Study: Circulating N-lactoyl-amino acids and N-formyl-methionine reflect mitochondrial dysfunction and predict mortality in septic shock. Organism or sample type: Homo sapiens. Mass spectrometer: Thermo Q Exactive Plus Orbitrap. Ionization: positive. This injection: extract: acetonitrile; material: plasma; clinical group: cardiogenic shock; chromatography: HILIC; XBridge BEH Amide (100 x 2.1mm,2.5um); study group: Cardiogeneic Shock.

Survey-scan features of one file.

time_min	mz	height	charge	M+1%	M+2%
9.27	708.038	7.4e4	-	-	-
9.27	565.927	5.4e4	-	-	-
9.27	227.064	4.4e4	-	-	-
9.27	503.924	3.6e4	-	-	-
9.29	214.032	1.8e5	-	-	-
9.29	467.950	4.3e4	-	-	-
9.34	89.035	1.4e5	-	-	-
9.34	124.039	3.9e4	-	-	-
9.44	128.954	5.3e5	-	-	-
9.44	87.046	3.3e4	-	-	-
9.55	124.039	4.3e4	-	-	-
9.57	128.954	5.6e5	-	-	-
9.78	128.954	5.7e5	-	-	-
9.83	198.037	3.5e4	-	-	-
9.91	128.954	6.8e5	-	-	-
9.93	154.061	5.1e4	-	-	-
10.02	87.046	3.4e4	-	-	-
10.21	147.113	8.1e5	-	-	-
10.21	128.954	6.5e5	-	-	-
10.21	361.020	4.6e4	-	-	-
10.80	147.113	7.3e5	-	-	-
10.80	128.954	7.1e5	-	-	-
10.89	257.074	5.8e4	-	-	-
10.93	236.899	5.7e4	-	-	-
11.21	142.948	8.0e5	-	-	-
11.21	242.907	7.3e4	-	-	-
11.41	114.066	1.9e5	-	-	-
11.41	124.938	3.4e4	-	-	-
11.43	158.922	9.8e4	-	-	-
11.43	240.990	4.3e4	-	-	-
11.51	142.948	7.6e5	-	-	-
11.51	175.119	5.1e5	-	-	-
11.51	116.071	4.9e5	-	-	-
11.51	220.925	3.3e5	-	-	-
11.51	154.061	4.2e4	-	-	-
11.64	300.892	1.1e5	-	-	-
11.64	340.884	6.0e4	-	-	-
11.67	128.954	4.6e5	-	-	-
11.75	114.066	2.1e5	-	-	-
11.75	298.903	6.1e4	-	-	-
